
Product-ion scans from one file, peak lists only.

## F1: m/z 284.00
peaks = [(103.000,40),(178.000,33),(234.000,999)]
